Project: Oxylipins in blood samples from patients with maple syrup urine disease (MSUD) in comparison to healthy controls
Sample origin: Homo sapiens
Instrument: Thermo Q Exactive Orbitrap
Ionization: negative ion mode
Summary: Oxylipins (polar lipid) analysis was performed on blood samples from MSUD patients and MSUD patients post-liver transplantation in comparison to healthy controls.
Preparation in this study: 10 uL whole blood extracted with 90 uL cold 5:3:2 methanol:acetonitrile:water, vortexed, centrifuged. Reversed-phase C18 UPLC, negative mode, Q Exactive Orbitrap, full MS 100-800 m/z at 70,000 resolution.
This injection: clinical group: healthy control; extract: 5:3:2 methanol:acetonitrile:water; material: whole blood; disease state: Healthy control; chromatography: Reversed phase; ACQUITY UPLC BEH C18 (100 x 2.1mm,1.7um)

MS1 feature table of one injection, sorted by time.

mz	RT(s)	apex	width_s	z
538.242	143	5.4e4	2	-
167.107	143	4.9e4	11	-
481.245	144	2.5e5	4	1
279.077	144	2.2e5	4	-
419.064	144	2.0e5	3	-
305.080	144	1.5e5	3	-
498.192	144	9.8e4	9	-
507.208	144	8.9e4	3	-
341.068	144	7.1e4	3	-
223.097	144	6.6e4	11	-
139.112	144	6.3e4	6	-
487.051	144	5.4e4	2	-
437.036	144	5.3e4	3	-
544.234	144	5.1e4	3	-
357.094	144	4.4e5	3	1
329.161	144	3.1e5	3	1
267.124	144	2.3e5	3	-
501.187	144	1.6e5	2	-
465.226	144	1.3e5	2	-
125.096	144	1.3e5	9	-
117.070	144	8.9e4	2	-
443.244	144	8.2e4	2	-
371.044	144	5.8e4	2	-
610.190	144	5.3e4	5	-
333.132	144	4.7e4	2	-
133.065	144	4.6e5	3	1
177.128	144	4.3e5	3	1
457.224	144	4.3e5	2	1
369.049	144	1.9e5	3	-
370.046	144	1.8e5	3	-
119.085	144	1.5e5	3	-
403.086	144	1.1e5	3	-
425.081	144	8.3e4	3	-
510.189	144	7.9e4	4	-
347.065	144	7.8e4	3	-
563.158	144	5.7e4	1	-
438.034	144	5.6e4	3	-
269.140	144	5.5e4	25	-
341.078	144	5.4e4	2	-
479.207	144	5.2e4	1	-
223.046	144	5.1e4	107	-
335.100	145	3.8e5	6	1
227.038	145	3.1e5	3	-
273.147	145	2.1e5	4	-
631.241	145	1.9e5	3	1
223.028	145	1.5e5	4	-
309.022	145	1.4e5	4	-
632.286	145	1.4e5	7	1
265.108	145	1.3e5	5	-
182.988	145	1.3e5	16	-
495.171	145	1.2e5	2	-
357.005	145	1.0e5	4	-
539.250	145	1.0e5	3	-
541.266	145	9.9e4	2	-
406.008	145	8.1e4	4	-
343.213	145	5.6e4	10	-
553.968	145	5.4e4	3	-
271.132	145	5.1e4	2	-
237.113	145	5.1e4	10	-
369.174	145	2.3e5	3	-
355.057	145	1.4e5	4	-
393.055	145	1.0e5	4	-
377.029	145	9.0e4	4	-
396.999	145	8.6e4	4	-
564.258	145	8.5e4	8	-
293.056	145	8.3e4	3	-
602.083	145	8.2e4	4	-
147.117	145	8.2e4	4	-
352.177	145	8.2e4	4	-
317.035	145	7.8e4	4	-
255.124	145	7.1e4	21	-
299.150	145	6.7e4	30	-
455.025	145	6.3e4	4	-
652.311	145	5.8e4	7	-
233.082	145	5.5e4	4	-
528.264	145	4.8e4	4	-
333.075	145	1.6e5	4	-
405.010	145	7.6e4	3	-
371.012	145	7.0e4	5	-
165.836	145	6.8e4	43	-
149.044	145	5.9e4	115	-
363.076	145	4.8e4	3	-
413.145	145	4.5e4	3	-
338.021	146	2.7e5	4	-
515.167	146	1.8e5	3	1
509.148	146	1.3e5	3	-
211.097	146	7.9e4	18	-
470.197	146	6.1e4	6	-
373.104	146	5.2e4	4	-
303.073	146	4.8e5	4	1
493.185	146	4.3e5	3	1
273.054	146	3.2e5	4	1
387.038	146	2.8e5	4	1
355.047	146	2.6e5	4	-
315.038	146	2.0e5	4	-
371.060	146	1.3e5	4	-
271.074	146	1.1e5	4	-
385.169	146	7.6e4	4	-
339.017	146	7.6e4	3	-
293.044	146	6.3e4	3	-
479.229	146	6.2e4	2	-
116.931	146	4.6e4	2	-
269.130	146	2.4e5	3	1
337.023	146	2.3e5	4	-
341.040	146	6.5e4	3	-
357.109	146	6.1e4	7	-
413.201	147	3.5e5	3	1
179.055	147	1.4e5	87	-
217.098	147	8.9e4	4	-
488.193	147	1.6e5	3	1
527.213	147	9.7e4	4	-
516.202	147	5.7e4	6	-
253.098	147	2.9e5	2	1
228.103	147	5.9e4	2	-
255.064	147	5.6e4	4	-
195.102	147	5.1e4	10	-
243.160	147	4.6e4	5	-
502.223	148	3.0e5	4	1
236.096	148	1.1e5	8	-
639.247	148	6.4e4	3	-
154.897	148	5.9e4	39	-
321.870	148	4.8e4	32	-
227.090	148	8.2e4	4	-
422.191	148	5.1e4	7	-
259.112	149	2.4e5	3	-
273.135	149	1.5e5	5	-
472.661	149	1.3e5	4	2
316.119	149	6.3e4	2	-
114.950	149	6.1e4	101	-
524.205	149	5.1e4	4	-
341.115	149	1.1e5	3	-
327.100	149	4.8e4	2	-
228.160	150	2.6e5	6	1
365.197	150	4.9e4	6	-
165.055	150	1.3e5	3	-
222.932	150	5.3e4	53	-
147.029	151	1.1e5	108	-
129.018	151	9.3e4	112	-
145.035	151	8.1e4	93	-
149.060	151	7.6e4	4	-
151.988	151	4.5e4	44	-
184.915	151	4.4e4	91	-
130.982	151	3.1e5	167	-
157.011	151	2.5e5	163	-
178.948	151	1.4e5	113	-
522.248	151	1.1e5	4	1
204.966	151	8.1e4	131	-
387.115	151	7.1e4	129	-
232.922	151	5.8e4	98	-
208.953	151	5.0e4	61	-
479.970	151	4.5e4	70	-
200.880	151	4.5e4	70	-
632.204	151	1.1e5	3	1
221.030	151	4.9e4	90	-
279.614	152	1.8e5	5	2
161.012	152	1.1e5	94	-
510.189	152	7.7e4	3	-
373.979	152	5.9e4	107	-
257.176	152	4.4e4	6	-
424.155	152	2.1e5	8	1
618.958	152	1.5e5	92	-
556.234	152	5.7e4	19	-
634.302	152	4.4e4	12	-
377.921	153	2.0e5	83	-
461.240	153	6.2e4	14	-
383.208	153	5.2e4	25	-
218.982	153	3.4e5	154	-
656.287	153	1.6e5	4	1
239.129	153	9.3e4	7	-
325.130	153	9.3e4	5	-
127.039	153	9.1e4	54	-
191.947	153	4.4e4	58	-
159.029	153	4.4e4	65	-
181.086	153	4.4e4	17	-
160.975	153	2.3e5	16	-
281.140	153	1.0e5	18	-
425.906	153	8.7e4	99	-
149.096	153	5.6e4	3	-
329.902	153	5.5e4	69	-
263.129	153	5.3e4	19	-
306.910	154	4.8e4	69	-
673.289	154	4.6e4	3	-
307.907	154	4.4e4	65	-
225.113	154	2.4e5	13	-
467.193	154	6.6e4	3	-
463.256	154	5.1e4	7	-
598.325	154	8.6e4	3	-
225.074	155	7.4e4	6	-
287.150	155	1.1e5	4	-
217.098	155	6.8e4	3	-
335.102	156	3.1e5	3	1
253.108	156	9.2e4	4	-
127.112	156	6.5e4	5	-
288.620	156	2.7e5	10	2
239.090	156	1.2e5	4	-
389.136	156	7.0e4	4	-
187.888	156	5.8e4	96	-
397.072	156	5.8e4	2	-
327.135	156	5.0e4	3	-
393.229	156	4.5e4	13	-
309.102	157	1.1e5	4	-
169.122	157	9.6e4	3	-
424.155	157	2.2e5	3	1
511.255	157	7.6e4	3	-
170.832	157	6.9e4	35	-
492.178	158	2.4e5	3	1
241.144	158	1.1e5	10	-
417.213	158	4.5e4	4	-
658.302	158	7.2e4	6	-
597.236	158	5.5e4	2	-
116.931	158	4.4e4	10	-
283.155	159	1.4e5	12	-
115.075	159	2.7e5	4	-
200.129	159	1.4e5	4	-
193.090	159	1.2e5	4	-
266.020	159	6.5e4	4	-
249.978	159	4.6e4	72	-
276.049	160	2.4e5	4	1
411.239	160	8.4e4	4	-
245.034	160	5.8e4	3	-
295.117	160	5.1e4	5	-
338.020	160	6.9e4	4	-
460.213	160	1.9e5	6	-
435.146	160	8.8e4	3	-
480.224	160	7.6e4	2	-
357.094	160	7.2e4	3	-
244.908	160	6.0e4	4	-
246.905	160	5.5e4	5	-
327.145	160	4.5e4	3	-
159.117	161	4.4e5	3	1
289.106	161	4.3e5	3	1
221.118	161	3.8e5	3	1
177.128	161	2.7e5	3	-
500.208	161	2.0e5	4	1
220.941	161	6.4e4	4	-
143.085	161	6.0e4	2	-
175.112	161	5.3e4	3	-
181.123	161	5.1e4	11	-
146.897	161	5.0e4	93	-
197.118	161	1.4e5	11	-
351.076	161	1.1e5	3	-
279.077	161	5.4e4	2	-
165.128	161	1.2e5	5	-
403.088	161	5.5e4	4	-
335.102	162	3.3e5	4	1
415.198	162	2.7e5	3	1
397.072	162	5.4e4	3	-
437.180	162	4.5e4	2	-
286.970	162	5.7e4	68	-
269.130	162	5.6e4	2	-
344.157	162	5.0e4	3	-
223.134	163	6.1e4	3	-
427.216	163	6.0e4	3	-
481.208	163	5.3e4	3	-
237.110	163	5.0e4	6	-
116.931	163	4.7e4	15	-
252.073	163	5.7e4	3	-
271.155	164	8.2e4	6	-
409.224	164	4.4e4	3	-
327.135	164	1.3e5	3	-
543.209	164	1.2e5	3	-
273.135	164	9.4e4	11	-
472.661	164	6.1e4	6	2
210.113	164	4.8e4	3	-
329.115	165	1.4e5	12	-
248.909	165	7.5e4	92	-
490.223	165	4.9e4	4	-
142.995	165	4.7e4	88	-
167.107	165	4.5e4	11	-
373.141	165	2.7e5	3	1
472.213	165	2.6e5	6	1
336.658	165	2.0e5	4	2
494.195	165	5.5e4	6	-
616.291	166	4.2e5	4	-
638.274	166	6.2e4	4	-
674.322	166	5.6e4	3	-
229.108	166	4.4e4	6	-
132.980	166	5.1e4	72	-
343.130	167	1.1e5	3	-
639.247	167	7.4e4	4	-
371.125	167	7.1e4	4	-
283.109	167	5.4e4	3	-
337.143	168	2.0e5	4	1
617.295	168	1.6e5	4	-
209.118	168	9.9e4	21	-
629.226	168	7.1e4	5	-
310.164	168	2.2e5	4	1
775.680	168	6.6e4	3	-
175.064	168	5.0e4	78	-
532.234	168	4.6e4	10	-
225.074	169	1.5e5	6	-
514.223	169	1.3e5	9	1
222.113	169	9.4e4	4	-
113.096	169	9.3e4	6	-
201.149	169	5.3e4	13	-
287.045	169	5.2e4	6	-
431.229	169	9.1e4	3	-
469.227	170	6.3e4	3	-
356.924	170	5.2e4	65	-
184.889	170	5.1e4	92	-
141.091	170	1.5e5	5	-
522.188	170	1.1e5	3	-
174.963	170	4.5e4	8	-
514.285	171	1.5e5	3	1
222.878	171	5.8e4	111	-
190.948	171	4.4e4	7	-
215.051	171	7.7e4	4	-
160.975	171	2.3e5	22	-
251.096	171	1.3e5	9	-
203.004	171	6.1e4	96	-
183.138	171	5.5e4	6	-
188.951	171	5.4e4	6	-
281.101	171	5.0e4	5	-
213.113	172	4.6e5	5	1
268.983	172	9.4e4	4	-
343.130	172	5.1e4	3	-
254.623	173	3.6e5	5	2
510.254	173	1.7e5	5	1
223.097	173	1.7e5	4	-
301.166	173	1.1e5	3	-
267.124	173	7.1e4	3	-
179.107	173	6.3e4	5	-
175.112	173	1.2e5	3	-
183.102	174	4.2e5	4	1
265.144	174	9.9e4	8	-
125.096	174	7.4e4	8	-
263.628	174	2.0e5	4	2
445.245	174	1.3e5	11	-
301.061	174	7.0e4	4	-
528.264	175	2.4e5	4	-
239.090	175	1.7e5	4	-
379.140	175	1.5e5	4	1
670.302	175	6.4e4	3	-
548.263	175	6.3e4	23	-
127.112	175	3.4e5	5	-
171.138	175	1.5e5	3	-
360.239	175	5.3e4	2	-
289.070	176	8.7e4	3	-
317.101	176	7.8e4	3	-
496.275	176	5.2e4	2	-
618.307	176	9.9e4	5	1
437.162	176	8.6e4	3	-
281.619	176	8.0e4	6	-
372.902	176	6.0e4	57	-
367.213	177	1.0e5	35	-
565.302	177	9.7e4	4	1
312.128	177	6.0e4	3	-
272.959	178	6.5e4	93	-
327.099	178	6.2e4	7	-
435.224	178	5.6e4	3	-
173.117	178	3.3e5	4	1
493.245	178	6.2e4	3	-
241.106	178	5.2e4	3	-
283.109	179	7.9e4	3	-
242.943	179	4.7e5	100	-
257.176	180	4.7e4	34	-
213.149	180	2.6e5	7	-
524.244	180	1.2e5	3	-
327.218	181	2.7e5	7	1
301.166	181	1.1e5	3	-
165.091	181	1.0e5	8	-
170.832	181	5.2e4	37	-
613.360	181	1.5e5	3	1
343.130	181	1.3e5	3	-
550.246	181	6.8e4	3	-
498.228	181	6.7e4	8	-
399.221	181	5.7e4	6	-
528.264	182	4.7e5	4	1
263.628	182	2.7e5	4	2
289.070	182	9.0e4	4	-
232.915	182	6.1e4	97	-
164.943	182	5.0e4	74	-
238.077	182	4.8e4	55	-
116.931	182	4.7e4	17	-
174.962	182	4.6e4	10	-
659.172	182	4.1e5	2	1
164.895	182	2.8e5	177	-
203.060	182	2.8e5	74	-
158.892	182	2.8e5	159	-
160.975	182	2.2e5	15	-
397.221	182	1.2e5	4	-
188.884	182	1.1e5	128	-
486.228	182	9.6e4	7	1
211.133	182	9.2e4	7	-
681.154	182	5.1e4	2	-
159.981	182	5.0e4	73	-
656.287	182	4.9e4	4	-
311.000	182	4.4e4	95	-
492.238	182	4.4e4	4	-
290.198	182	9.3e4	5	-
299.187	182	6.0e4	5	-
353.234	182	5.0e4	16	-
362.173	182	4.4e4	2	-
624.339	183	2.3e5	3	1
543.209	183	1.8e5	3	1
509.239	183	1.3e5	3	-
251.127	183	1.2e5	3	-
349.202	183	5.3e4	8	-
315.182	183	4.7e4	5	-
311.666	184	1.5e5	3	2
